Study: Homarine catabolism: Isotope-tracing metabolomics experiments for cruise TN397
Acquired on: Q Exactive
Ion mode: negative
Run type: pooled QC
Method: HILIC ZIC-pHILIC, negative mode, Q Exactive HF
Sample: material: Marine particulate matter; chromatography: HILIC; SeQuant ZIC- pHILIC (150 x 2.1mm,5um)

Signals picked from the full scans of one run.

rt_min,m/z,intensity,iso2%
15.67,252.9212,5.8e4,-
15.69,117.0199,1.1e5,-
15.69,97.0033,8.1e4,-
15.69,214.0803,7.5e4,-
15.69,211.0736,6.4e4,-
15.69,185.0463,5.6e4,-
15.69,230.1048,5.4e4,-
15.69,121.0591,5.4e4,-
15.69,188.0937,5.2e4,-
15.69,96.0444,4.7e4,-
15.70,96.0080,1.5e5,-
15.72,175.0243,2.0e5,-
15.72,94.9632,7.4e4,-
15.72,94.0369,6.1e4,-
15.72,141.0297,5.4e4,-
15.72,124.0587,5.3e4,-
15.72,123.0302,5.2e4,-
15.72,135.0384,4.7e4,-
15.73,98.9548,1.7e5,-
15.73,134.9810,1.3e5,-
15.75,104.0243,1.3e5,-
15.75,68.0243,5.3e4,-
15.76,146.0715,2.1e5,-
15.76,119.0241,2.1e5,-
15.76,144.0559,1.9e5,-
15.76,164.0459,1.3e5,-
15.76,120.0193,1.3e5,-
15.76,150.0301,1.2e5,-
15.76,169.0514,6.2e4,-
15.76,80.0243,6.1e4,-
15.76,180.0773,5.5e4,-
15.76,182.0466,5.1e4,-
15.76,84.0444,5.1e4,-
15.76,112.0506,4.7e4,-
15.78,155.0356,6.5e4,-
15.78,172.0510,5.0e4,-
15.78,126.0186,4.9e4,-
15.80,61.0368,8.0e4,-
15.80,239.8715,4.7e4,-
15.81,191.0192,5.8e4,-
15.83,61.0271,8.6e4,-
15.83,205.0728,6.5e4,-
15.86,228.0696,4.8e4,-
15.87,237.8711,8.3e4,-
15.87,234.8721,6.0e4,-
15.89,61.9982,8.2e4,-
15.89,191.9752,6.0e4,-
15.89,242.8729,6.0e4,-
15.89,102.9877,4.6e4,-
15.90,141.0660,5.0e4,-
15.92,240.8709,1.1e5,-
15.92,115.0503,5.9e4,-
15.95,165.0406,4.8e4,-
15.97,238.8700,8.7e4,-
15.97,93.0277,6.5e4,-
15.97,243.0998,5.9e4,-
16.00,61.0270,8.3e4,-
16.00,147.0556,4.5e4,-
16.01,76.0028,2.5e5,-
16.01,94.0036,1.4e5,-
16.01,140.0457,1.4e5,-
16.01,85.0032,5.7e4,-
16.01,205.1595,5.4e4,-
16.01,156.9423,5.0e4,-
16.01,158.0545,5.0e4,-
16.01,162.0301,4.8e4,-
16.01,239.1053,4.7e4,-
16.01,149.0825,4.6e4,-
16.01,108.0323,4.6e4,-
16.03,129.0296,7.3e4,-
16.03,213.0889,6.3e4,-
16.03,211.0736,5.2e4,-
16.04,138.0188,1.0e5,-
16.04,61.0368,7.4e4,-
16.07,214.0808,7.0e4,-
16.10,172.0703,6.5e4,-
16.10,185.0462,5.1e4,-
16.10,122.0238,4.9e4,-
16.12,256.9466,4.6e4,-
16.12,180.0772,4.5e4,-
16.14,176.0824,6.5e4,-
16.14,114.9330,5.0e4,-
16.21,214.0805,7.8e4,-
16.30,61.0269,1.0e5,-
16.30,82.9598,5.7e4,-
16.32,91.0210,3.7e5,-
16.32,93.0193,6.7e4,-
16.32,132.0387,4.6e4,-
16.32,124.0587,4.6e4,-
16.34,61.0366,6.7e4,-
16.34,149.9619,5.4e4,-
16.34,113.0234,4.9e4,-
16.35,256.9466,4.5e4,-
16.37,127.0140,4.8e4,-
16.37,99.0077,4.6e4,-
16.38,85.0032,6.1e4,-
16.38,156.0407,4.8e4,-
16.40,134.9810,1.6e5,-
16.41,207.0884,5.7e4,-
16.43,123.0190,1.6e5,-
16.43,110.0430,1.6e5,-
16.43,158.0716,1.2e5,-
16.43,162.0778,9.4e4,-
16.43,203.0935,8.1e4,-
16.43,176.0824,7.7e4,-
16.43,176.0459,7.4e4,-
16.43,162.0303,6.9e4,-
16.43,170.0466,6.2e4,-
16.43,164.0570,5.0e4,-
16.43,123.0667,4.9e4,-
16.43,237.1244,4.6e4,-
16.43,144.0433,4.5e4,-
16.44,157.0512,5.3e5,-
16.44,108.0557,1.8e5,-
16.44,138.0300,1.7e5,-
16.44,140.0457,1.7e5,-
16.44,164.0458,1.5e5,-
16.44,152.9168,1.5e5,-
16.44,92.9588,1.5e5,-
16.44,216.8967,1.4e5,-
16.44,193.0727,1.2e5,-
16.44,183.0671,1.2e5,-
16.44,110.0237,1.1e5,-
16.44,150.0301,1.1e5,-
16.44,214.0804,1.0e5,-
16.44,158.0352,9.3e4,-
16.44,216.9092,9.0e4,-
16.44,169.0513,9.0e4,-
16.44,126.0299,8.4e4,-
16.44,199.0621,7.5e4,-
16.44,200.0575,6.4e4,-
16.44,92.0131,6.2e4,-
16.44,237.0893,6.1e4,-
16.44,217.0728,5.6e4,-
16.46,80.9157,4.9e5,-
16.46,78.9177,4.6e5,-
16.46,175.0619,4.5e5,-
16.46,84.0192,4.5e5,-
16.46,147.0668,3.9e5,-
16.46,119.0241,3.1e5,-
16.46,136.8908,2.9e5,-
16.46,189.0777,2.9e5,-
16.46,196.9230,2.7e5,-
16.46,146.0715,2.4e5,-
16.46,144.0558,2.3e5,-
16.46,97.9584,2.2e5,-
16.46,187.0621,2.1e5,-
16.46,133.0398,2.0e5,-
16.46,135.0667,2.0e5,-
16.46,166.0615,1.9e5,-
16.46,146.0352,1.9e5,-
16.46,202.0732,1.7e5,-
16.46,135.0303,1.5e5,-
16.46,184.0624,1.5e5,-
16.46,118.9410,1.5e5,-
16.46,161.0826,1.5e5,-
16.46,158.0465,1.4e5,-
16.46,216.0890,1.4e5,-
16.46,112.0394,1.3e5,-
16.46,137.0460,1.2e5,-
16.46,179.0569,1.2e5,-
16.46,197.8076,1.2e5,-
16.46,94.0398,1.1e5,-
16.46,151.0617,1.1e5,-
16.46,119.0353,1.1e5,-
16.46,172.0277,9.9e4,-
16.46,159.0304,9.3e4,-
16.46,191.0934,9.2e4,-
16.46,128.0344,8.9e4,-
16.46,123.0302,8.8e4,-
16.46,243.0999,8.8e4,-
16.46,112.0030,8.0e4,-
16.46,249.9704,8.0e4,-
16.46,176.0573,7.7e4,-
16.46,141.0660,7.3e4,-
16.46,154.9053,6.9e4,-
16.46,178.0729,6.5e4,-
16.46,187.0733,5.8e4,-
16.46,167.0569,5.8e4,-
16.46,241.0845,5.5e4,-
16.46,168.0408,5.4e4,-
16.46,155.0454,5.4e4,-
16.46,112.0506,5.4e4,-
16.46,149.0825,4.8e4,-
16.46,242.1049,4.8e4,-
16.47,107.0240,5.4e5,-
16.47,110.0349,5.4e5,-
16.47,150.0665,4.7e5,-
16.47,162.0666,4.2e5,-
16.47,65.9974,3.7e5,-
16.47,73.0157,3.4e5,-
16.47,138.0664,3.4e5,-
16.47,121.0397,3.3e5,-
16.47,186.0780,3.2e5,-
16.47,125.0347,3.2e5,-
16.47,111.0189,3.0e5,-
16.47,67.0289,3.0e5,-
16.47,69.0082,3.0e5,-
16.47,161.0462,2.8e5,-
16.47,116.0244,2.7e5,-
16.47,149.0460,2.7e5,-
16.47,172.0622,2.7e5,-
16.47,160.0508,2.6e5,-
16.47,177.0776,2.6e5,-
16.47,173.0826,2.5e5,-
16.47,96.0556,2.2e5,-
16.47,120.0193,2.0e5,-
16.47,139.0505,1.9e5,-
16.47,134.0714,1.9e5,-
16.47,173.0463,1.9e5,-
16.47,160.0621,1.7e5,-
16.47,104.0244,1.6e5,-
16.47,94.0036,1.6e5,-
16.47,117.0198,1.6e5,-
16.47,98.0349,1.5e5,-
16.47,201.0778,1.5e5,-
16.47,190.0730,1.5e5,-
16.47,185.0828,1.5e5,-
16.47,174.0667,1.3e5,-
16.47,188.0574,1.3e5,-
16.47,151.0505,1.2e5,-
16.47,119.0605,1.2e5,-
16.47,154.0614,1.1e5,-
16.47,174.0780,1.1e5,-
16.47,225.0893,1.1e5,-
16.47,147.0303,1.1e5,-
16.47,178.0616,1.0e5,-
16.47,165.0775,1.0e5,-
16.47,210.0783,1.0e5,-
16.47,191.0570,1.0e5,-
16.47,100.0029,1.0e5,-
16.47,164.0822,1.0e5,-
16.47,213.0890,9.9e4,-
16.47,200.0938,9.8e4,-
16.47,228.0889,9.8e4,-
16.47,143.0354,9.6e4,-
16.47,108.0323,9.4e4,-
16.47,204.0887,9.3e4,-
16.47,172.0510,8.1e4,-
16.47,230.0683,7.7e4,-
16.47,93.0447,7.5e4,-
16.47,196.0626,7.2e4,-
16.47,116.0343,7.2e4,-
16.47,182.0466,7.1e4,-
16.47,211.0736,6.8e4,-
16.47,149.0348,6.8e4,-
16.47,223.0733,6.8e4,-
16.47,177.0412,6.3e4,-
16.47,144.0196,6.2e4,-
16.47,165.0407,6.1e4,-
16.47,218.1046,6.0e4,-
16.47,96.0444,6.0e4,-
16.47,188.0938,5.9e4,-
16.47,99.0553,5.8e4,-
16.47,182.0564,5.8e4,-
16.47,146.0461,5.6e4,-
16.47,190.0619,5.3e4,-
16.47,89.9798,5.3e4,-
16.47,255.1001,5.3e4,-
16.47,220.0837,5.2e4,-
16.47,181.0726,5.2e4,-
16.47,126.0663,5.0e4,-
16.47,188.0825,4.9e4,-
16.47,203.0571,4.6e4,-
16.49,113.0346,2.2e5,-
16.49,198.0782,1.9e5,-
16.49,142.0402,1.3e5,-
16.49,205.0728,1.1e5,-
16.49,95.0604,9.2e4,-
16.49,132.0194,9.1e4,-
16.49,155.0355,6.9e4,-
16.49,230.1047,6.0e4,-
16.49,201.0891,4.6e4,-
16.50,89.0134,2.4e5,-
16.50,109.0509,6.7e4,-
16.50,137.0711,4.9e4,-
16.52,114.0186,1.8e5,-
16.52,199.0735,8.0e4,-
16.52,239.1053,7.7e4,-
16.52,118.0037,6.9e4,-
16.52,84.0444,6.5e4,-
16.52,185.0463,6.1e4,-
16.52,228.0698,6.0e4,-
16.52,219.0885,5.0e4,-
16.52,226.0735,5.0e4,-
16.52,151.0393,4.8e4,-
16.53,68.0243,7.2e4,-
16.55,117.0448,8.1e4,-
16.55,96.0193,6.0e4,-
16.55,102.0186,5.4e4,-
16.55,126.0187,5.0e4,-
16.58,61.0010,4.7e5,-
16.58,61.0175,3.8e5,-
16.60,129.0912,1.5e5,-
16.60,61.0269,8.9e4,-
16.60,143.0705,4.4e4,-
16.61,85.0396,7.3e4,-
16.61,149.0348,7.0e4,-
16.63,79.0290,1.1e5,-
16.64,214.0814,1.1e5,-
16.66,61.0270,8.2e4,-
16.67,115.0058,6.8e4,-
16.69,123.0666,4.5e4,-
16.77,122.0714,5.1e4,-
16.77,241.0847,4.5e4,-
16.78,97.0033,6.3e4,-
16.78,228.0699,4.9e4,-
16.80,61.1152,2.5e5,-
16.80,61.0266,9.6e4,-
16.80,177.0412,6.5e4,-
16.80,94.9920,5.6e4,-
16.80,199.0735,5.4e4,-
16.80,132.0388,5.3e4,-
16.81,80.0243,9.1e4,-
16.83,116.0244,1.8e5,-
16.83,61.0269,8.4e4,-
16.83,162.0302,5.0e4,-
16.83,66.0166,4.5e4,-
16.84,133.0398,1.4e5,-
16.88,61.1152,1.9e5,-
16.88,213.0737,8.8e4,-
16.91,213.0891,6.3e4,-
16.91,149.0348,6.2e4,-
16.91,149.0542,6.0e4,-
16.91,176.0460,5.9e4,-
16.91,239.1052,5.4e4,-
16.91,68.0243,5.4e4,-
16.91,61.0431,5.0e4,-
16.91,208.9497,5.0e4,-
16.92,103.0390,4.4e4,-
16.94,61.0175,3.0e5,-
16.94,118.9259,4.7e4,-
16.98,61.0044,7.4e4,-
17.00,61.0039,7.0e4,-
17.00,156.9425,6.5e4,-
17.00,207.9530,5.0e4,-
17.00,61.2216,4.9e4,-
17.02,76.9868,3.9e5,-
17.02,116.0243,2.0e5,-
17.02,61.0359,9.4e4,-
17.02,125.0711,5.7e4,-
17.02,168.0772,4.7e4,-
17.03,112.0142,6.7e4,-
17.03,85.0032,5.2e4,-
17.03,102.0550,4.5e4,-
17.05,214.0815,7.1e4,-
17.05,162.0301,4.9e4,-
17.06,94.9920,6.1e4,-
17.06,82.9599,4.8e4,-
17.08,210.0783,8.9e4,-
17.08,84.0444,5.4e4,-
17.08,103.0291,4.8e4,-
17.08,119.0435,4.6e4,-
17.11,61.0011,3.6e5,-
17.11,136.8908,5.7e4,-
17.13,94.9632,7.6e4,-
17.13,99.0553,4.8e4,-
17.19,205.1595,5.6e4,-
17.19,170.0466,4.9e4,-
17.19,112.0029,4.5e4,-
17.20,101.0233,1.7e5,-
17.20,213.0738,9.5e4,-
17.20,112.9845,4.9e4,-
17.22,164.0653,5.5e4,-
17.23,209.0088,2.4e5,-
17.23,165.0187,1.1e5,-
17.23,211.9124,4.7e4,-
17.25,61.0272,9.6e4,-
17.30,107.0369,7.4e4,-
17.31,222.9297,4.8e4,-
17.33,61.0174,3.8e5,-
17.33,61.0269,1.1e5,-
17.33,61.0431,4.8e4,-
17.34,82.9598,4.9e4,-
17.37,213.0738,8.8e4,-
17.39,68.0243,5.5e4,-
17.39,102.9876,5.2e4,-
17.39,66.0166,4.7e4,-
17.40,102.0549,6.5e4,-
17.40,108.0444,6.5e4,-
17.43,135.0384,5.1e4,-
17.45,107.0369,1.1e5,-
17.45,61.0270,9.0e4,-
17.45,172.0509,4.6e4,-
17.46,117.9277,1.8e5,-
17.46,194.9055,1.5e5,-
17.46,135.0190,5.7e4,-
17.46,226.0735,4.7e4,-
17.48,114.9330,9.6e4,-
17.48,112.0030,5.3e4,-
17.48,207.9529,4.9e4,-
17.50,142.0402,1.1e5,-
17.50,61.0272,9.1e4,-
17.50,199.0621,7.3e4,-
17.50,176.0824,6.9e4,-
17.50,155.0355,5.8e4,-
17.50,155.0455,5.6e4,-
17.50,137.0541,5.5e4,-
17.50,99.0553,5.3e4,-
17.50,92.0130,4.7e4,-
